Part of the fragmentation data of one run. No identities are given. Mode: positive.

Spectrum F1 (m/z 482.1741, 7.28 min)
m/z: 145.0278,165.0802,201.0833,203.1486,207.0886,245.1593,256.1213,258.1498,270.1386,271.1519,282.1393,289.0899,300.1380,314.1652,331.6525,335.1863,351.1441,358.1166,385.1674,392.1461,401.6918,404.2025,411.2456,464.1672,467.2668,480.1617,480.2673,482.1740
height: 20,15,20,16,18,16,18,23,70,54,25,15,24,16,15,21,17,19,16,35,16,17,16,20,21,47,17,100

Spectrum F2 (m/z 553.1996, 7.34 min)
m/z: 144.0840,166.0914,180.0833,185.0441,192.0810,193.0619,194.0966,195.0950,203.0611,206.0822,207.0914,208.0951,210.0916,225.1062,235.0971,235.1295,236.0976,237.1101,237.1585,244.1149,247.1679,279.1207,327.2173,333.1406,437.1427,535.2379,550.3578,551.3530
height: 12,13,16,16,25,17,35,14,25,18,100,27,16,25,98,18,17,33,13,17,20,18,13,23,17,14,13,16

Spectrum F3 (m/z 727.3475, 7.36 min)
m/z: 138.0934,149.0362,171.0677,180.1016,181.1068,192.0816,193.0827,204.0763,206.0845,206.1088,207.0917,208.0946,224.0654,235.0992,295.0941,305.1889,335.1728,356.1652,373.1629,377.1559,378.1560,403.6866,405.1588,423.1717,424.1810,425.1599,425.1667,587.7707
height: 5,5,10,100,29,11,5,5,5,4,39,5,4,16,4,5,5,6,5,10,9,5,16,12,8,5,8,5

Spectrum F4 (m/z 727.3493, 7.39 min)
m/z: 119.0486,120.0789,126.0922,136.9405,144.0649,171.0714,173.0660,177.1069,180.1011,181.1064,192.0844,206.0924,207.0938,208.0905,235.0981,251.1684,305.1831,324.1552,335.1741,337.2108,377.1609,378.1520,405.1720,423.1775,429.1600,535.6610,573.2358,615.3286
height: 5,5,5,5,5,8,7,5,100,12,12,6,14,9,12,5,7,6,9,5,10,6,7,8,5,5,5,5

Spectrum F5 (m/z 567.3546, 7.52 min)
m/z: 108.0851,124.1114,150.0909,151.0934,155.0703,168.0996,177.0542,180.0970,222.1536,258.1513,275.1740,276.1736,291.1750,293.1834,307.3442,312.3301,347.0720,348.1764,353.0709,353.1307,371.1539,386.0868,412.4647,412.7029,419.1159,447.1900,469.7244,565.3666
height: 16,42,100,32,20,18,22,17,15,28,92,43,26,76,15,15,15,19,16,16,15,15,15,17,15,17,17,16

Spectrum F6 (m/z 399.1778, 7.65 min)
m/z: 70.9608,107.0528,125.0276,133.1043,135.0769,150.0889,160.1160,174.0806,187.1505,208.1286,217.1924,229.1915,231.1487,267.1206,273.7407,288.1291,292.1005,295.1406,305.1180,310.0194,313.2512,317.2003,327.3306,331.2220,351.2692,369.2149,373.9701,399.1772
height: 16,29,16,16,18,16,18,16,18,16,16,15,16,21,19,16,17,19,16,17,20,19,20,24,16,17,17,100

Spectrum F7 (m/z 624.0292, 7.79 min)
m/z: 125.9920,227.9311,245.9363,246.9838,274.9356,290.9217,329.9565,331.9561,332.9612,351.9543,393.9698,395.9659,413.9784,415.9720,416.9650,455.9870,457.9841,475.9909,477.9907,478.9839,540.0071,541.0105,558.0136,559.0095,605.3310,622.0292,622.1240,624.0298
height: 2,1,2,1,1,2,2,3,1,3,5,1,5,2,3,5,2,6,5,1,16,4,8,1,1,100,4,4

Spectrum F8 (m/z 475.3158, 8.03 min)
m/z: 120.0890,121.0394,123.0831,127.0785,131.0837,133.1009,136.0711,137.0941,139.0488,140.0521,159.0763,163.0748,165.0932,171.0204,177.1624,218.0896,263.1242,350.2937,370.2429,377.2269,415.2304,415.2929,427.0640,430.0721,437.2045,445.2298,473.3259,475.3135
height: 31,43,18,22,23,32,29,30,100,30,17,25,70,17,22,19,18,18,19,18,18,19,18,23,21,21,59,70

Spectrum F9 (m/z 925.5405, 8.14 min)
m/z: 127.0672,146.0591,167.0843,177.0529,185.1642,253.1932,340.2876,355.1503,393.2237,436.1570,437.1910,438.1985,438.2720,439.2011,442.0718,453.1573,468.2560,503.1965,511.2894,511.3361,513.3083,515.2749,515.3434,535.3013,665.7933,715.6818,850.8214,921.9930
height: 3,3,3,4,3,3,3,3,3,3,100,24,5,10,3,4,3,3,3,4,4,4,3,4,3,3,3,4

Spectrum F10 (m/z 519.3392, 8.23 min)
m/z: 119.0850,121.1054,123.0544,124.9920,141.0663,142.0695,147.0698,147.0891,177.0500,189.1726,215.0239,225.0334,261.0677,270.0465,354.3416,360.2292,367.0254,373.2320,425.0984,467.3015,471.3581,477.3063,487.3643,501.4233,517.2862,517.3771,517.4254,519.3431
height: 12,12,15,13,76,19,15,13,15,13,13,12,12,13,13,12,13,12,14,17,13,12,17,12,14,43,15,100

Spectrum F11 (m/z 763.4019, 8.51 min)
m/z: 155.0743,259.0931,303.1186,304.1244,344.1800,349.1982,350.2006,350.2585,351.2029,357.2703,360.3086,371.1766,435.2726,437.1933,438.1956,439.1984,440.2135,567.8185,599.2233
height: 1,1,3,1,1,81,18,1,5,1,1,2,4,100,39,5,1,1,1

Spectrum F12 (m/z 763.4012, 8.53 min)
m/z: 155.0689,177.0567,254.1766,268.2578,277.1831,299.2566,303.1247,316.9594,339.1593,347.1821,349.1446,349.1985,350.2011,351.2083,367.1208,371.1886,386.2117,422.2604,435.2663,436.2642,437.1930,438.1960,438.2542,439.1964,440.2768
height: 1,1,1,1,1,2,1,1,1,1,2,79,19,4,1,1,1,1,5,2,100,32,1,7,1

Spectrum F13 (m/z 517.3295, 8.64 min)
m/z: 99.9834,113.0554,135.0789,138.9129,139.0509,140.0523,175.0730,177.0538,188.0913,189.1614,192.0759,205.1394,217.1626,220.0428,239.1831,246.1001,268.0866,337.0608,415.2945,437.1880,449.2560,450.2522,475.3018,499.3141,500.3154,515.2897,515.3544,517.3256
height: 10,18,9,10,100,16,9,9,10,13,10,10,10,10,10,9,10,10,10,12,12,10,17,17,13,10,13,75

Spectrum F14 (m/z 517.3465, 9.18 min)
m/z: 104.1067,123.0482,137.0444,139.0507,147.1154,155.0974,207.0875,217.0893,231.0031,260.1977,265.2010,278.1812,300.0311,304.1136,320.9843,321.2268,336.6630,339.0526,350.2260,363.2418,429.3007,459.2521,460.2456,479.3141,484.3274,492.2115,515.3354,517.3475
height: 14,9,13,9,9,9,8,8,11,12,10,9,10,12,8,10,10,9,9,8,8,31,13,16,9,8,16,100

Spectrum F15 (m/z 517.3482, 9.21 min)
m/z: 98.9763,137.0493,139.0501,140.9895,146.9796,161.0634,172.9624,183.1777,190.0622,203.0411,247.0899,267.1212,281.9006,293.2075,301.0628,309.1692,313.2686,329.2607,342.1860,382.1440,402.2581,433.2767,459.2474,460.0978,460.3153,465.3014,515.3281,517.3458
height: 11,20,28,13,12,11,11,12,13,15,11,12,11,15,14,12,12,11,14,12,14,14,20,12,13,11,13,100

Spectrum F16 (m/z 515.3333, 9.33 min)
m/z: 86.1021,110.9728,136.0624,153.0767,171.0046,180.0979,180.9873,181.0274,192.0209,196.9802,203.0551,240.0724,255.0993,266.1569,311.2660,327.1840,378.9252,414.1976,433.2753,437.1161,456.0303,466.2190,476.2946,479.3174,497.3193,498.3231,499.3223,515.3304
height: 6,6,18,6,7,6,6,6,6,6,6,7,7,6,6,8,8,6,6,6,7,6,6,10,40,15,10,100

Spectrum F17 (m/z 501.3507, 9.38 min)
m/z: 97.0262,121.1068,132.0238,138.0007,151.0691,202.0253,204.1158,228.9444,255.2040,264.2745,286.2253,303.1761,310.1692,321.1450,339.2430,340.1401,344.1446,393.2429,396.3315,398.2364,407.1778,412.0682,419.2249,445.2613,481.2790,483.3024,499.3467,501.3538
height: 7,8,7,8,8,13,7,6,7,9,8,10,7,7,7,7,7,7,7,6,8,6,8,6,7,7,15,100

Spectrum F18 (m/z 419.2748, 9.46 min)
m/z: 133.1017,135.1182,139.1122,143.1215,161.1370,183.0845,186.1472,203.1826,223.1260,224.1010,245.1953,257.1267,270.1418,277.2440,282.1361,283.1484,296.1465,317.2564,322.2468,335.1772,340.1847,341.1793,354.3114,377.1994,378.2021,401.2683,417.2516,419.2758
height: 12,8,8,8,9,9,10,9,9,10,8,15,16,8,19,9,12,8,10,8,9,9,9,16,8,9,19,100

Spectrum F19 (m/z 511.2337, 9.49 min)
m/z: 74.0853,148.9366,155.0109,165.0956,169.0684,172.1163,189.1593,233.2292,257.1033,278.0721,281.1366,288.2366,303.1935,333.6974,341.2414,379.1850,380.1877,394.2038,400.7204,431.2183,438.2046,441.3028,452.1377,452.2184,453.2188,497.3231,503.5841,511.2337
height: 2,2,3,4,3,3,2,3,2,2,4,3,3,3,2,3,3,3,3,2,5,2,3,13,4,3,3,100

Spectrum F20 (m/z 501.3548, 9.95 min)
m/z: 93.0694,98.9842,109.0984,111.0378,121.0982,152.0628,156.0894,161.0882,162.0913,208.0739,253.1254,279.1605,301.1474,327.2774,381.2585,391.2396,397.2436,415.2565,416.2499,433.2644,434.2650,451.2707,452.2750,453.2735,469.3598,469.4095,499.3417,501.3506
height: 15,16,20,15,16,15,16,16,15,15,15,18,31,21,16,15,35,65,28,78,29,92,30,15,30,25,47,100

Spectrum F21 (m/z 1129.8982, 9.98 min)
m/z: 135.1171,149.1319,151.1478,163.1486,169.1227,177.1642,181.1234,191.1786,195.1371,205.1932,209.1514,217.1951,223.1688,231.2106,235.1695,237.1841,245.2258,249.1827,263.1985,277.2143,323.2726,324.2753,341.2827,342.2860,359.2941,360.2966,361.3022,699.5627
height: 2,4,2,4,5,3,2,3,4,2,3,2,3,2,2,2,3,4,3,2,5,2,16,4,100,32,5,2

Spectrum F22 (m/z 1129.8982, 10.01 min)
m/z: 135.1162,149.1326,151.1460,163.1471,169.1224,177.1634,181.1203,191.1771,195.1371,205.1939,209.1516,217.1914,223.1678,237.1840,245.2251,249.1838,263.2006,277.2139,323.2704,324.2782,341.2819,342.2866,359.2933,360.2969,361.2982,699.5675,735.5853,753.5946
height: 3,4,2,5,4,4,3,3,4,3,4,2,3,3,4,5,5,2,5,2,17,4,100,26,4,2,2,2

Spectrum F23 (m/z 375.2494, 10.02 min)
m/z: 105.0713,107.0505,109.0650,113.0604,123.0438,123.0754,133.0283,133.1046,135.1237,141.0011,146.0974,163.0338,163.1516,171.1111,173.1400,187.1111,204.8121,205.0027,217.1977,221.1516,229.1994,251.1209,259.2079,264.1823,303.0894,355.2719,357.0741,375.2494
height: 6,6,6,7,6,6,7,6,6,6,6,6,7,6,8,11,6,6,7,6,6,6,6,7,6,6,6,100

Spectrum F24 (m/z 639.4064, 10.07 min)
m/z: 125.0562,135.1227,140.0632,159.1336,176.1134,194.1226,203.1823,215.0556,245.1871,249.9441,252.1456,293.2117,311.9640,319.2224,325.1970,338.1819,341.2447,343.3262,353.2015,359.2182,363.2122,364.2175,375.2384,509.2621,513.2827,570.8718,637.3461,639.4058
height: 4,5,4,4,4,4,5,4,4,4,4,4,5,9,4,4,5,4,6,6,49,17,5,4,4,4,4,100

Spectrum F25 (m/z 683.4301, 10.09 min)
m/z: 109.0526,133.0894,157.0517,159.0885,165.1651,166.0988,205.0881,217.2035,220.1370,250.0352,283.1931,288.2498,301.1718,305.1137,307.2251,308.2501,361.1724,363.2147,376.2422,385.2567,397.2419,403.2387,433.2600,477.1840,569.3530,647.4258,681.4224,683.4305
height: 4,5,4,5,4,4,4,5,5,4,4,4,6,7,4,4,4,6,6,4,5,5,7,4,4,5,5,100

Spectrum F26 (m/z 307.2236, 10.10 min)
m/z: 107.0828,109.0664,119.0873,121.1004,122.1065,133.1033,133.9724,135.1194,137.0599,137.0917,142.0512,146.1017,147.1158,147.1277,149.0224,149.0955,150.1027,151.0986,157.1031,164.1247,167.0894,168.0981,187.1114,191.1077,203.1825,226.9339,305.2457,307.2238
height: 18,19,12,19,16,31,17,17,100,13,12,18,12,12,11,70,13,12,25,12,11,14,11,11,17,12,24,15

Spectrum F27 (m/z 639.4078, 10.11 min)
m/z: 94.0789,98.9803,136.0858,173.0768,176.0741,212.1248,215.1493,249.1407,270.2164,319.2229,323.1894,325.2298,327.2292,336.1859,341.2061,343.1333,343.2182,346.2148,353.2065,359.2130,361.2213,361.2712,363.2113,364.2185,444.2938,461.3778,525.4419,639.4056
height: 7,6,6,6,5,6,5,5,5,17,6,6,8,6,8,7,10,6,7,9,6,9,92,25,5,7,5,100

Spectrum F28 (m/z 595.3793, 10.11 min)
m/z: 119.0855,135.1252,147.0771,150.0275,161.9572,165.1347,173.1350,177.1651,211.0290,221.1442,243.1221,251.0551,279.2261,301.1403,301.2195,302.1443,313.2158,317.2044,319.2229,320.2239,327.2240,346.1761,346.9384,373.1168,433.2568,553.2538,593.4449,595.3812
height: 4,5,6,4,4,4,4,4,4,6,4,4,4,49,10,9,4,5,99,19,6,4,4,4,4,4,6,100

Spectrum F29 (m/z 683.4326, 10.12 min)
m/z: 136.0766,140.0422,178.1242,186.1284,208.0338,216.0658,223.1321,223.2093,234.9933,249.1909,286.0508,292.1274,307.2196,319.2249,321.2237,363.2087,375.2533,376.2461,379.0842,387.1979,389.2017,423.2970,469.2157,479.2713,674.8358,681.4018,681.4380,683.4333
height: 13,7,8,8,8,8,8,8,9,8,9,8,11,25,8,16,11,14,9,7,15,7,8,8,8,9,8,100

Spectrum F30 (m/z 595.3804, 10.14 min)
m/z: 137.1313,149.0232,166.0863,201.1564,227.0554,260.1147,279.2289,279.9084,280.2254,297.2370,301.1386,315.1854,317.2009,318.2772,319.1659,319.2238,320.2285,321.1798,327.2265,331.1697,336.1970,414.2709,512.8245,552.2627,553.2734,553.3233,593.3763,595.3782
height: 4,6,4,4,4,4,12,4,5,8,42,5,6,4,5,100,13,4,6,4,5,4,4,4,6,4,4,92

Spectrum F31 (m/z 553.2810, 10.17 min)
m/z: 110.0973,133.0828,156.0084,171.0584,257.2278,301.1491,327.1948,425.2152,453.2603,454.2659,465.2360,466.2253,466.2551,479.9591,481.2624,509.2537,510.2556,524.2429,525.2305,525.2819,526.2936,535.2655,535.2744,536.2664,551.2600,551.3540,551.4353,553.2795
height: 3,4,3,5,4,3,4,4,3,4,5,4,5,3,7,11,9,5,4,15,5,7,4,4,5,64,5,100

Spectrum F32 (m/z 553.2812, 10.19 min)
m/z: 177.1280,204.1501,243.0817,259.1602,327.2318,351.1496,355.1689,371.2194,409.2429,436.2732,452.2524,465.2291,480.2070,481.2703,507.2506,509.2539,510.2574,511.2451,513.1627,524.2467,525.2807,526.3038,534.2542,535.2592,538.2658,551.2639,551.3555,553.2788
height: 5,3,3,3,4,3,3,4,4,3,3,3,4,3,3,10,4,4,3,4,11,6,3,5,4,4,42,100

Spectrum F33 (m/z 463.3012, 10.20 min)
m/z: 133.1018,133.1179,135.1183,137.1592,141.0602,141.1358,149.0962,151.0768,155.0704,163.1120,165.0938,171.1113,173.1355,187.9797,191.1159,197.1059,199.1112,215.0799,243.1161,285.1941,317.1681,337.1559,338.1678,365.3137,377.1862,378.1888,393.8348,463.3008
height: 5,5,4,4,5,4,13,4,5,4,4,6,4,4,5,4,7,4,5,4,4,6,6,5,9,4,4,100

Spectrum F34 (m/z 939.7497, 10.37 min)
m/z: 321.2119,339.2193,340.2230,341.2106,345.2381,353.1995,357.2303,358.2336,375.2402,376.2407,637.4691,638.4748,639.4856,640.4892,641.4902,642.4955,643.4797
height: 2,22,4,3,1,1,34,8,17,4,2,1,100,40,9,1,2

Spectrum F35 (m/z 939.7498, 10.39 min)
m/z: 321.2084,335.1862,337.2034,339.2202,340.2243,341.2073,343.2133,353.1981,355.2130,357.2301,358.2341,359.2366,375.2402,376.2423,377.2451,635.4421,637.4594,639.4856,640.4874,640.5721,641.4915,642.4908,643.4762
height: 1,1,1,23,5,2,1,2,2,42,9,2,15,4,1,1,2,100,39,1,11,2,2

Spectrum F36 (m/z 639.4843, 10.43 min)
m/z: 65.9359,155.1073,169.0941,299.0918,313.2067,321.2090,322.2058,323.2565,324.2580,326.9738,327.2295,328.2366,335.1256,337.2701,338.2002,339.2202,340.2285,341.2083,342.2075,343.2239,345.2388,357.2307,358.2330,359.2386,375.2397,376.2442,621.4471,639.4830
height: 4,5,4,4,4,31,7,6,5,4,6,4,7,19,5,89,28,10,8,12,4,100,26,7,33,8,4,35

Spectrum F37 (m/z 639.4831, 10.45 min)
m/z: 152.9167,227.0592,263.2331,321.2099,322.2069,323.2563,324.2627,327.2289,328.2377,336.1801,336.2636,337.2296,337.2735,339.2177,340.2218,341.2088,343.2188,343.2754,345.2354,355.2199,357.2304,358.2334,359.2420,373.2213,375.2416,376.2443,377.2383,639.4830
height: 5,4,5,34,8,10,5,12,7,4,5,6,14,97,26,17,17,4,4,10,100,11,7,5,32,9,4,28

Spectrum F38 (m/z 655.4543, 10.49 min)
m/z: 199.0236,213.0431,238.0658,252.0829,271.0809,299.1163,321.2391,322.2392,327.2261,335.1743,336.1737,337.1793,338.1826,339.1821,351.2462,353.1758,354.1824,355.1909,356.1935,357.1924,359.1843,359.2520,371.1861,372.1906,373.1901,375.1861,653.4360,655.4446
height: 13,14,23,17,19,20,90,16,22,19,56,94,16,26,13,28,20,100,33,13,21,44,71,23,48,18,13,14

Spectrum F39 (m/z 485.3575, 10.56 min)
m/z: 95.0819,105.0689,138.1361,159.0759,167.0968,171.0616,173.1268,187.9794,188.1184,205.0652,205.0994,218.1243,241.1976,249.1935,313.2721,319.2560,321.2741,322.2826,323.2787,333.3231,337.2001,350.7952,355.2090,373.2371,385.3205,419.1999,420.2426,485.3602
height: 4,4,4,4,4,4,4,4,4,4,4,5,4,4,6,4,46,7,4,4,4,4,5,4,5,5,4,100

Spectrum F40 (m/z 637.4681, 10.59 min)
m/z: 121.0959,135.1181,175.1481,281.2458,299.2554,303.2245,321.2389,322.2422,323.2553,327.2285,337.2044,337.2706,338.1937,339.2191,340.2247,341.2077,343.2229,345.2332,355.2148,356.2130,357.2300,358.2309,359.2467,373.2248,374.2318,375.2404,635.3986,635.4629
height: 9,10,9,10,11,9,48,20,10,28,64,17,13,90,18,10,35,11,95,25,100,15,11,77,10,18,11,9

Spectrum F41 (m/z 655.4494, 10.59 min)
m/z: 185.0103,185.0501,199.0194,203.0229,226.0667,243.0914,299.1134,319.2215,321.2368,327.2283,328.2371,336.1761,337.1780,338.1832,339.1824,351.2503,352.2526,353.1748,354.1878,355.1868,356.1910,357.1725,357.1994,359.2551,371.1880,372.1890,373.1898,375.1822
height: 12,12,12,10,14,16,21,12,74,37,11,55,100,16,26,17,15,34,29,89,15,20,23,31,75,28,37,38

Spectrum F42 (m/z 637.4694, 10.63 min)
m/z: 123.1170,135.1117,171.0668,199.8219,321.2391,322.2554,323.2561,328.2458,335.1343,335.1959,335.2463,337.2040,338.2072,339.2204,340.2245,341.2036,342.2089,343.2231,355.2147,355.2607,356.2164,357.2272,358.2278,373.2255,375.2416,376.2477,635.4571,637.4636
height: 6,6,6,5,63,7,7,5,7,7,7,53,16,54,6,28,7,41,100,7,21,39,8,59,25,8,17,15

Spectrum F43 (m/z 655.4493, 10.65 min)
m/z: 173.0079,189.0046,203.0218,215.0564,217.0509,271.0859,273.0815,284.0910,285.0955,289.0931,291.0889,299.1127,321.2386,337.1797,353.1739,354.1778,355.1773,356.1790,357.1740,371.1856,372.1889,373.1869,374.1876,375.1843,376.1879,391.1946,393.1954,653.4288
height: 11,11,12,40,14,52,14,20,11,15,10,24,22,12,51,20,46,13,23,70,48,100,24,43,14,29,14,35

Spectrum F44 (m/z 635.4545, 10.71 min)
m/z: 111.1197,133.0977,166.0887,167.0919,191.1351,203.1750,299.2563,321.2408,327.2242,328.2325,335.1537,335.2186,335.2602,336.1493,337.2087,337.2800,338.2102,338.2744,339.2132,341.2054,355.2133,356.2170,357.2221,373.2228,374.2256,620.6801,633.4898,635.4561
height: 6,4,4,4,4,5,8,23,6,6,6,5,6,4,86,5,25,6,9,7,100,25,7,40,10,4,4,24

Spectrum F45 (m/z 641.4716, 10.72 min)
m/z: 109.1004,133.1026,135.1162,141.1287,142.1341,175.1494,189.1629,238.1146,263.2332,281.2479,287.2737,299.2560,300.2557,305.2864,321.2395,339.2237,340.2002,341.2054,343.2208,344.2245,345.2361,347.2631,359.2129,361.2306,374.2287,493.3416,621.4614,622.4641
height: 3,2,4,2,3,4,2,2,2,4,2,13,4,3,9,2,2,7,100,21,15,3,5,4,2,2,2,3

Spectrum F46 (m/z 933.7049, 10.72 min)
m/z: 337.2055,338.2089,355.2150,356.2170,357.2196,373.2251,374.2278,635.4544,636.4596,637.4626,638.4604,639.4488
height: 10,2,26,4,1,12,3,100,41,11,1,1

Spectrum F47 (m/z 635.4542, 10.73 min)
m/z: 135.1181,207.1774,219.2091,278.8249,299.2592,301.1306,305.2806,321.1450,321.2367,322.2408,327.2287,328.2194,335.1252,335.2229,336.1466,337.2067,337.2701,338.2112,339.2097,341.2408,349.3822,355.2148,355.2768,356.2197,373.2244,374.2255,583.0663,635.4533
height: 5,4,4,4,7,4,4,5,32,7,4,6,6,8,4,79,7,14,8,4,4,100,8,20,65,12,4,33

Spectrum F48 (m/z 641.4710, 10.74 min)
m/z: 109.1034,124.0824,137.0939,141.1282,161.1319,220.0371,253.2501,263.2379,281.2443,299.2554,300.2652,321.2372,322.2426,325.2455,341.2045,341.6526,342.1685,343.2204,344.2241,344.2721,345.1938,345.2368,346.2347,346.2470,354.1897,361.2377,365.2040,621.4634
height: 2,2,2,4,2,2,4,3,4,10,2,8,3,2,2,2,2,100,22,3,2,13,2,2,2,3,2,3

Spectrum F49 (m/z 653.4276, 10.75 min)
m/z: 173.0118,185.0121,215.0562,217.0508,257.0669,271.0819,273.0778,289.0937,299.1113,334.1560,350.1552,351.1597,352.1709,353.1759,354.1775,355.1766,356.1815,357.1725,370.1896,371.1869,372.1899,373.1878,374.1889,375.1826,391.1989,393.1943,651.4305,653.4260
height: 10,6,21,7,6,23,15,8,13,6,11,6,17,42,8,20,7,6,13,100,26,59,14,19,12,6,12,18

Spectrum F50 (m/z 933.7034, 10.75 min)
m/z: 337.2045,338.2079,343.2198,355.2143,356.2199,357.2177,373.2248,374.2260,635.4542,636.4579,637.4608,638.4592,639.4511
height: 11,3,2,24,5,1,11,2,100,39,9,2,2

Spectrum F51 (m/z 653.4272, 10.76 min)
m/z: 185.0096,201.0369,215.0569,217.0519,271.0832,273.0793,285.0950,289.0908,299.1118,301.1047,321.2390,334.1584,350.1523,352.1694,353.1765,354.1793,355.1783,357.1727,370.1880,371.1875,372.1908,373.1873,374.1903,375.1832,376.1885,391.1973,651.4251,653.4280
height: 6,7,24,9,17,8,6,10,11,5,10,6,6,13,38,11,25,9,12,100,27,50,10,16,6,8,13,16

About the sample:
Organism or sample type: Homo sapiens
Acquired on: maXis
Study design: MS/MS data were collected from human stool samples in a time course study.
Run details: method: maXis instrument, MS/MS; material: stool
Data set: Human Stool Study from Human Stool
Tags: Human, Time Course, Stool
